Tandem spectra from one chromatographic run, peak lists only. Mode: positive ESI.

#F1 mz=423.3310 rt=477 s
85.0998	12
89.0581	38
97.0994	2
99.1148	3
117.0885	2
133.0841	38
134.0873	5
141.1623	10
177.1116	23
178.1119	2
185.1870	5
195.1171	3
221.1366	4
229.2138	13
230.2138	2
239.1497	3
273.2403	8
283.1731	38
284.1765	3
335.2743	3
379.3051	2
423.3320	100

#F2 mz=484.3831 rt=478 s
85.0997	8
89.0579	18
90.0618	1
99.1158	2
117.0887	1
133.0843	19
134.0871	1
141.1628	3
177.1095	8
178.1119	1
185.1922	2
221.1341	4
229.2140	5
265.1628	1
273.2392	1
327.1985	10
419.1740	2
442.2010	1
467.3580	77
468.3600	16
469.3607	3
484.3845	100

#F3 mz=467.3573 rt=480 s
83.0825	4
85.0993	13
89.0580	48
99.1172	4
117.0885	6
133.0846	61
141.1614	10
177.1117	34
185.1888	5
221.1370	10
229.2147	14
230.2131	5
265.1654	4
273.2391	14
299.2565	8
309.1950	4
325.2729	19
326.2733	5
327.2010	39
328.2061	5
379.3093	4
467.3591	100

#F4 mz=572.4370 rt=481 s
85.0998	4
87.0400	1
89.0583	12
99.1155	1
117.0890	2
131.0664	1
133.0858	11
141.1641	1
177.1119	8
185.1914	1
221.1395	1
229.2146	2
242.2817	2
265.1702	1
273.2401	1
327.1989	1
415.2549	2
555.4106	31
556.4146	6
557.4163	2
569.4285	2
572.4371	100

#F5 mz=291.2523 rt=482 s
85.0995	13
86.1033	1
89.0583	61
90.0616	2
99.1151	5
107.0680	3
133.0842	30
134.0885	2
141.1618	7
151.0952	100
152.0985	7
185.1886	4
229.2144	4
291.2526	42

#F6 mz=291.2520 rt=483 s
83.0832	2
85.0998	14
86.1033	2
89.0578	72
90.0616	2
99.1144	4
107.0674	2
133.0847	29
141.1628	8
142.1682	2
151.0649	1
151.0949	100
152.0967	7
185.1871	3
229.2131	2
231.2216	1
291.2516	37

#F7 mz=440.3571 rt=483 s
85.0978	3
87.0423	2
89.0579	30
99.1154	2
133.0835	33
134.0892	1
141.1623	4
151.0932	2
177.1108	12
195.1184	2
221.1362	2
229.2146	3
239.1478	3
273.2408	2
283.1740	48
284.1792	6
423.3308	100
424.3339	21
425.3399	3
438.3499	2
440.3583	62

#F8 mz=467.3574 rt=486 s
85.0997	12
89.0582	47
99.1146	3
117.0896	4
133.0843	49
141.1623	8
177.1109	31
178.1141	2
185.1882	10
221.1372	9
229.2148	15
230.2210	2
239.1471	4
265.1625	4
273.2413	14
283.1743	3
309.1909	2
327.2008	38
328.2044	4
379.3065	3
423.3307	3
467.3574	100

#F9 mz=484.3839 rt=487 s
85.0999	5
89.0582	21
99.1148	1
117.0892	1
133.0844	19
134.0871	1
141.1620	2
177.1113	9
185.1894	3
221.1380	3
229.2146	4
273.2410	5
283.1753	1
309.1909	1
327.1999	10
328.2048	1
379.3060	1
423.3313	2
467.3577	91
468.3608	19
469.3633	3
484.3842	100

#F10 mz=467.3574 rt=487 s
85.0997	11
89.0582	48
117.0896	4
133.0845	52
134.0880	3
141.1623	8
177.1111	33
178.1146	3
185.1888	13
221.1373	12
229.2153	23
230.2189	3
239.1479	4
265.1645	4
273.2417	18
274.2453	3
283.1749	4
327.2007	38
328.2039	5
379.3046	4
423.3313	4
467.3578	100

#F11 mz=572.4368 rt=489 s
85.0996	4
87.0418	1
89.0580	14
99.1162	1
117.0897	1
133.0843	12
134.0889	1
141.1627	2
177.1109	6
185.1891	2
221.1379	1
229.2155	2
265.1634	1
273.2409	2
297.1814	1
319.1937	1
415.2537	2
511.3835	1
555.4105	33
556.4129	8
557.4170	2
572.4369	100

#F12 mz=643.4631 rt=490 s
85.0998	11
87.0421	4
89.0581	49
117.0895	6
133.0845	51
134.0882	3
141.1626	7
161.1153	4
177.1109	36
185.1888	9
221.1377	16
229.2151	22
230.2183	3
265.1630	10
273.2418	19
309.1901	7
317.2670	3
353.2162	5
397.2422	3
503.3051	12
599.4377	3
643.4631	100

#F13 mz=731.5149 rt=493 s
85.0994	6
89.0582	41
117.0893	7
131.0683	3
133.0844	46
141.1616	7
175.0964	5
177.1109	32
185.1890	9
221.1366	16
229.2149	20
265.1638	10
273.2410	21
274.2449	3
309.1895	8
317.2665	3
353.2185	5
397.2418	4
441.2699	4
591.3558	9
687.4868	3
731.5138	100

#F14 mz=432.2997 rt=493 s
80.0533	9
85.0994	18
87.0424	7
89.0582	95
102.0658	14
124.0794	18
133.0839	100
141.1623	8
146.0922	6
155.0978	34
168.1077	6
177.1108	82
199.1239	35
221.1370	27
229.2153	6
243.1498	11
265.1628	11
309.1879	4
340.2083	4
362.2220	22
362.7257	6
429.7615	7

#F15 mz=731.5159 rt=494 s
85.0997	8
87.0414	4
89.0586	44
117.0890	8
133.0844	47
141.1602	4
161.1173	3
175.0941	5
177.1110	36
185.1888	9
213.1831	6
221.1366	10
229.2155	19
230.2195	3
265.1635	7
273.2419	14
309.1887	9
353.2137	7
397.2390	4
441.2714	3
591.3563	11
731.5144	100

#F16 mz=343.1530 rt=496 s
89.0577	1
105.0317	12
133.0864	2
163.0742	100
164.0764	12
177.1093	1
195.0620	2
297.1695	2
341.2104	5

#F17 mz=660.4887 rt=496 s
85.0995	5
87.0410	2
89.0578	13
95.0851	1
117.0892	1
131.0706	1
133.0841	12
141.1618	4
155.1766	1
177.1106	6
229.2125	2
265.1648	2
273.2439	2
309.1884	2
365.1293	1
495.3008	1
503.3058	1
643.4632	18
644.4706	5
657.4797	4
658.4755	2
660.4895	100

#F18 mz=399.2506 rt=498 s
83.0841	6
89.0578	4
101.0937	19
111.1143	2
133.0859	5
143.0079	4
163.0745	4
166.0896	6
177.1098	3
188.1030	3
199.0714	40
210.1131	3
250.1033	4
277.1591	2
296.2973	6
297.2935	4
299.1621	77
300.1618	4
301.1678	3
318.1939	4
380.3082	5
399.2517	100

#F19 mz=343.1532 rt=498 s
89.0598	2
91.0535	2
105.0312	10
106.0357	3
117.0675	2
121.0645	2
133.0637	3
134.0545	1
149.0581	2
163.0742	100
164.0774	14
167.0745	2
177.1145	2
195.0661	2
195.0997	2
223.0962	2
251.0838	2
269.1391	2
297.1719	1
307.2605	1
341.0880	1
341.2185	6

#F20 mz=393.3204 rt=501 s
85.0986	11
89.0576	14
117.0504	8
119.0784	6
133.0838	31
135.1140	5
151.0951	5
155.1793	7
166.0820	6
177.1119	11
195.1219	10
221.0580	8
221.1384	7
239.1479	43
270.2031	6
273.2772	6
287.2541	6
349.2946	6
355.7814	7
374.8012	6
379.3063	12
393.3232	100

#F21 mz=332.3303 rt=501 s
91.0524	5
240.2668	13
241.2714	2
332.3301	100

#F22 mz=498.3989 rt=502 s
85.0985	11
89.0576	25
104.1042	5
133.0854	33
177.1118	9
178.1125	4
184.0707	21
221.1331	7
243.1443	5
243.2354	4
265.1628	4
287.2510	5
327.2037	13
415.1829	6
433.1966	9
451.2071	4
456.2095	6
481.3719	92
482.3763	24
483.3739	4
496.3365	12
498.4003	100

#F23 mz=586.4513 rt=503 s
85.0996	9
87.0405	4
89.0578	15
99.1153	4
133.0846	7
147.0462	3
155.1766	4
199.2108	4
217.0732	2
221.1372	5
244.1109	2
256.1431	2
407.2299	2
415.2497	7
481.3665	2
503.3555	2
504.3658	2
569.4247	28
570.4257	10
571.4286	3
583.3656	4
586.4529	100

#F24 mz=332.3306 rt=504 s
91.0523	7
240.2675	16
241.2708	2
332.3299	100

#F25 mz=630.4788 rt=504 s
89.0577	22
117.0881	3
133.0842	17
151.0678	2
154.0817	2
175.0961	3
177.1120	7
178.1202	3
199.2064	3
243.2337	2
271.1410	2
287.2559	2
309.1937	2
329.3069	2
441.2698	2
459.2683	3
461.1141	2
613.4523	21
614.4542	4
615.4638	2
628.4581	5
630.4783	100

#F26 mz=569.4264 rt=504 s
85.1021	7
89.0569	42
113.1325	13
133.0823	29
141.1690	6
144.1048	7
172.0591	6
175.1048	8
177.1123	13
184.1164	6
201.1113	7
221.1375	31
243.2297	10
265.1614	11
273.2397	7
287.2540	16
309.1853	10
415.2518	17
472.3427	6
555.4097	21
566.8602	6
569.4282	100

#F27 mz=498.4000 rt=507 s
85.0989	5
87.0419	3
89.0577	19
99.1141	3
133.0843	16
155.1769	3
177.1120	5
184.0730	3
221.1345	3
287.2514	3
325.2713	19
326.2732	4
327.2042	9
355.2788	2
456.2138	3
461.2600	3
481.3726	66
482.3783	17
483.3798	3
495.3859	5
496.3948	7
498.4003	100

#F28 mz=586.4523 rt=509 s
85.0987	8
89.0587	22
99.1135	4
133.0842	34
134.0861	4
161.1220	3
177.1093	15
178.1120	3
221.1331	7
265.1642	4
302.2769	3
363.3121	3
371.2240	5
414.2516	3
415.2528	16
416.2529	5
567.4296	3
569.4260	27
570.4263	6
583.4426	26
584.4419	15
586.4523	100

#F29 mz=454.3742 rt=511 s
85.1003	8
89.0578	51
90.0579	3
99.1154	3
133.0839	59
177.1118	21
178.1136	5
195.1220	4
221.1387	4
222.1401	5
239.1481	9
283.1752	70
284.1793	21
287.2552	4
371.1637	3
437.2869	3
437.3474	100
438.3509	19
439.3493	6
451.3714	5
452.3674	15
454.3737	50

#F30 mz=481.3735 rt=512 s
85.1001	5
89.0579	50
90.0616	2
99.1153	5
133.0846	63
134.0875	5
155.1792	15
177.1114	43
178.1140	3
199.2054	2
221.1398	12
239.1488	6
265.1618	3
283.1742	6
287.2558	6
309.1922	3
313.2735	2
327.2012	100
328.2031	18
329.2085	2
439.2798	2
481.3737	67

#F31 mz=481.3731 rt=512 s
85.0997	7
87.0420	3
89.0581	46
99.1140	4
117.0896	3
133.0846	62
134.0883	3
155.1785	15
177.1103	36
195.1193	3
199.2074	3
221.1379	14
239.1486	10
243.2292	4
265.1625	3
283.1743	7
287.2575	5
313.2708	6
327.2007	100
328.2041	15
329.2056	3
481.3735	68

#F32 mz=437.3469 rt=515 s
85.0994	11
89.0583	51
99.1152	4
117.0915	2
133.0842	50
151.0953	2
155.0977	2
155.1772	8
177.1112	27
195.1216	4
199.2049	7
221.1386	5
239.1455	4
243.2315	13
244.2332	2
265.1650	2
283.1746	40
284.1802	4
287.2568	9
349.2927	2
393.3217	3
437.3468	100

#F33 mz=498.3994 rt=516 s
85.0997	4
89.0580	20
99.1147	1
113.1308	2
133.0841	14
134.0878	2
155.1763	3
177.1107	10
199.2042	2
221.1362	3
239.1443	1
243.2317	3
283.1766	1
287.2575	4
327.2014	9
328.2031	2
481.3727	79
482.3767	14
483.3786	3
495.3869	2
496.3938	2
498.3997	100

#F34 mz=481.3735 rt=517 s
85.0996	11
89.0582	55
99.1156	5
117.0890	5
133.0845	59
134.0865	3
155.0987	4
155.1772	8
177.1114	32
199.2039	9
221.1370	12
239.1499	4
243.2313	17
244.2334	3
265.1632	3
283.1733	4
287.2581	13
327.2000	36
328.2040	5
393.3205	3
437.3478	4
481.3736	100

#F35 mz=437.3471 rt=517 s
85.0993	13
89.0582	62
90.0614	4
99.1152	5
102.0655	5
124.0797	4
133.0845	62
134.0877	4
155.0984	8
155.1795	10
177.1112	43
199.1242	9
199.2033	6
221.1376	13
239.1499	3
243.2314	15
265.1626	5
283.1745	44
284.1802	5
287.2557	8
362.2233	4
437.3469	100

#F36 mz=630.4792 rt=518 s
85.0992	4
87.0432	1
89.0580	21
99.1153	1
117.0892	2
133.0839	14
134.0888	1
155.1795	2
177.1112	10
199.2025	2
221.1364	4
243.2311	2
265.1628	2
287.2582	1
459.2768	3
569.4316	1
613.4520	23
614.4561	6
615.4548	2
627.4630	5
628.4703	3
630.4797	100

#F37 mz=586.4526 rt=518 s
85.0991	4
89.0579	20
97.0997	1
99.1164	4
133.0845	25
155.1770	2
177.1107	10
178.1124	2
199.2072	2
221.1394	4
243.2320	3
287.2550	2
309.1890	2
353.2133	2
415.2559	7
416.2548	2
569.4253	31
570.4280	7
571.4386	3
583.4432	7
584.4412	3
586.4520	100

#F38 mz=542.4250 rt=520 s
85.1003	2
89.0586	21
99.1149	2
113.1314	2
133.0846	20
155.1781	2
169.1927	2
177.1102	18
221.1355	7
243.2308	3
257.2462	5
265.1631	2
287.2550	2
301.2720	3
371.2267	16
372.2300	1
525.3992	48
526.4035	17
527.4115	4
539.4144	25
540.4193	11
542.4261	100

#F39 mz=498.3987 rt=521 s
85.0998	14
89.0581	30
99.1145	4
113.1307	5
117.0903	3
133.0842	34
155.1816	3
161.1103	2
177.1117	12
221.1393	4
239.1463	3
243.2309	6
287.2556	6
327.2019	16
414.7562	2
433.1858	2
481.3734	78
482.3758	17
483.3791	6
495.3852	14
496.3908	14
498.3997	100

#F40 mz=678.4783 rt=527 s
85.0988	2
89.0576	11
121.0628	3
133.0847	11
147.0796	3
175.0948	2
177.1098	4
178.1104	1
209.1200	2
247.2041	11
248.2081	3
291.2306	11
309.1903	2
335.2576	2
349.1779	4
355.2222	2
597.3295	5
661.4532	13
662.4554	6
670.4377	1
675.5259	2
678.4785	100

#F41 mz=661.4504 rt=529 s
87.0419	10
89.0587	34
121.0626	9
133.0839	43
134.0852	6
165.0871	5
175.0947	5
177.1119	26
209.1185	4
221.1356	14
247.2034	25
248.2065	4
255.1567	4
265.1654	8
291.2307	22
292.2333	7
309.1869	5
335.2573	10
353.2106	5
535.3100	10
658.5100	13
661.4517	100

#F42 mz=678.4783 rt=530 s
89.0583	9
121.0648	4
133.0828	9
135.0770	2
147.0785	2
149.0932	2
163.1102	1
165.0894	2
175.0929	2
177.1112	5
178.1142	1
209.1143	2
247.2049	11
248.2138	1
273.2181	2
291.2315	12
292.2318	2
349.1875	1
597.3193	2
661.4516	19
662.4530	8
678.4786	100

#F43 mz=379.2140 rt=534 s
85.0994	9
86.1042	4
89.0578	6
99.1139	10
102.9834	16
111.1157	3
113.1299	4
120.9933	89
133.0857	9
169.1920	3
177.1062	5
193.0155	100
194.0184	3
195.0153	5
195.1206	37
211.0258	30
212.0230	3
289.1792	3
319.2423	4
363.2664	4
377.2151	10
377.3260	46

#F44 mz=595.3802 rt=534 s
89.0567	3
117.0879	1
133.0834	8
171.0618	1
177.1126	5
178.1166	1
221.1446	2
247.2055	2
271.2596	2
315.2913	2
371.2242	2
399.1847	1
415.2537	4
494.1407	1
509.2678	1
517.3570	1
592.1820	1
592.4072	4
592.4663	1
593.3741	1
593.4438	2
595.3813	100

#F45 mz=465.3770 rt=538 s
85.0992	9
89.0578	40
99.1153	8
127.1406	3
127.1624	4
133.0830	38
144.0694	4
177.1142	19
178.1177	6
183.2097	4
199.1294	4
221.1362	11
271.2645	5
283.1720	47
284.1754	4
315.2869	10
346.1787	4
372.2166	5
377.3209	4
435.3855	3
463.3020	23
465.3783	100

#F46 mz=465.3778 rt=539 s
85.0976	20
87.0430	6
89.0578	32
99.1170	5
111.1171	6
113.1301	7
133.0843	34
134.0846	4
177.1099	23
183.2026	5
221.1374	10
265.1574	4
271.2605	7
283.1718	60
284.1715	5
315.2899	6
373.2139	7
373.2366	4
377.3210	4
421.3571	6
463.3035	21
465.3798	100

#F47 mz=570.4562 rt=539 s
85.1004	2
87.0411	2
89.0571	13
97.0974	2
99.1150	2
111.1132	3
117.0885	2
133.0843	23
156.1840	2
177.1129	8
232.1289	3
265.1617	3
291.2385	2
371.2303	5
399.1920	3
414.7594	2
415.2530	3
509.4192	3
553.4302	34
554.4335	16
568.3256	3
570.4568	100

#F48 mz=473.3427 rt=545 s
86.1009	1
87.0398	1
113.1270	1
133.0858	1
155.0993	1
177.0540	1
177.0786	1
203.0606	1
222.9777	1
239.1003	1
240.1942	1
271.1985	1
277.0968	1
305.1002	1
357.7744	1
373.7126	1
395.3643	1
453.3481	1
454.4005	1
455.3421	1
456.2396	1
473.3440	100

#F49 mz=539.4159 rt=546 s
85.0994	9
89.0569	33
90.0525	9
102.0531	17
133.0848	53
134.0867	8
163.1113	9
169.1987	8
177.1121	29
213.2207	10
221.1379	8
257.2470	40
265.1620	15
273.0034	7
282.2778	26
299.3079	10
327.1458	7
355.2292	9
371.2268	27
384.2236	7
451.1911	9
539.4161	100

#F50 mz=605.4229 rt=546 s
89.0559	1
132.9834	1
133.0830	2
165.0889	2
175.0955	1
177.1147	2
220.1747	1
253.0459	1
312.6874	2
313.1705	1
350.1210	1
411.1768	1
418.3441	1
448.2007	1
522.2603	1
587.4144	3
588.4184	2
602.3683	3
602.4749	2
602.8713	2
603.4028	2
605.4246	100

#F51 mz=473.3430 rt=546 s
111.1139	1
117.0911	2
129.0663	2
133.0854	2
163.0593	1
173.1174	2
173.1406	1
177.1135	1
177.1345	2
211.1588	2
269.1250	2
307.6765	1
327.2045	1
384.7389	1
413.3817	2
436.6828	2
453.3585	1
458.4083	2
468.2236	2
470.3907	2
471.3891	1
473.3443	100

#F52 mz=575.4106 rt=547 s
89.0564	2
97.0984	1
133.0860	3
155.0996	1
161.1158	1
163.0644	1
166.0897	1
177.0466	2
228.1965	1
232.1309	2
259.2112	1
291.2300	2
393.1876	2
401.7865	2
555.4092	2
555.4335	2
557.7784	2
572.4492	6
573.3996	2
573.4488	4
573.6630	1
575.4128	100

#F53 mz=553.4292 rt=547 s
85.0991	11
89.0546	31
111.1140	10
133.0844	45
134.0856	12
141.1674	8
144.0794	7
154.0527	9
177.1134	22
178.1168	7
183.2111	15
199.1157	8
283.1703	14
371.2273	23
379.1639	9
413.1590	8
415.2002	10
465.3827	8
539.4114	34
551.3513	18
551.4128	9
553.4305	100

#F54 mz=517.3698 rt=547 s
89.0580	4
120.9699	3
174.0735	4
181.0514	3
196.0970	4
327.2863	4
355.4192	4
385.1733	6
402.3802	3
411.1930	5
447.1652	3
447.2072	6
450.2093	4
451.1925	3
452.2046	3
470.2244	3
472.2013	3
475.2359	4
475.2846	6
479.1879	4
500.3740	4
517.3710	100

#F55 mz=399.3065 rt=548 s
175.1446	6
195.1009	5
255.2084	3
261.2538	5
269.1140	3
271.1500	3
277.0855	3
300.0579	3
311.2964	5
327.2846	5
341.1391	3
341.2084	7
342.1471	4
357.2262	3
359.2236	3
360.2206	5
374.2369	9
379.2213	3
381.3486	4
383.3811	5
387.7891	4
399.3062	100

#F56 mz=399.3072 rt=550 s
129.0189	5
131.0893	5
137.1203	5
153.1640	5
173.0267	5
175.0207	7
177.1247	6
185.0367	6
189.1280	5
208.1442	8
246.9756	5
250.1073	5
273.1084	8
275.1785	6
279.1471	6
355.2304	7
356.2237	8
365.1779	9
365.2410	11
366.2474	9
367.2527	8
399.3092	100

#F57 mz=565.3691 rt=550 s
87.0405	5
89.0432	5
141.1608	4
160.0941	5
171.0591	4
178.1176	7
223.1660	6
260.9068	6
301.2154	4
339.0879	5
362.2989	4
367.0491	4
371.2180	6
433.3946	5
528.4689	6
536.3066	4
544.8259	4
547.9888	5
562.3149	4
562.4061	18
563.3757	18
565.3702	100

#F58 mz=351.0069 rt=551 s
97.0598	5
109.0975	5
112.1171	6
123.1104	6
150.0262	6
163.0358	5
164.1506	8
166.0263	10
250.2509	5
290.2870	6
290.9505	100
291.2285	5
291.9507	8
308.9561	26
320.2560	14
331.2826	5
332.2973	5
335.2815	4
348.2770	6
349.2443	5
349.2917	19
351.0052	5

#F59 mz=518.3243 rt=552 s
99.0801	10
119.0819	10
127.0334	10
135.1109	11
201.1291	14
241.1380	10
356.3259	12
362.2032	11
429.6972	11
433.1992	16
447.2115	28
452.2068	15
463.7614	18
475.2316	10
475.2744	40
477.1675	11
479.1842	11
498.2493	11
504.3613	10
515.3932	13
516.3838	24
518.3206	100

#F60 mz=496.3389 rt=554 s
104.1086	4
111.0785	4
124.0766	4
152.9867	4
156.0884	4
195.1244	5
281.2603	4
324.3274	10
325.3274	4
327.1444	5
355.3214	100
356.3199	28
357.3204	4
413.1750	4
435.2473	4
447.2258	6
472.2348	4
478.3232	23
479.3396	12
494.2785	4
494.3175	6
496.3431	98

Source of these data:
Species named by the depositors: Sediment community
Instrument: maXis
Study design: Standards and controls accompanying a study of the metabolome of Belizean sediment. The runs include pure compound standards, a resin blank and sediment extracts made with different solvents.
Sample: material: sediment extract; method: maXis
Data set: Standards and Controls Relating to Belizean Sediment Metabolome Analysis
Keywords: Sediment metabolome
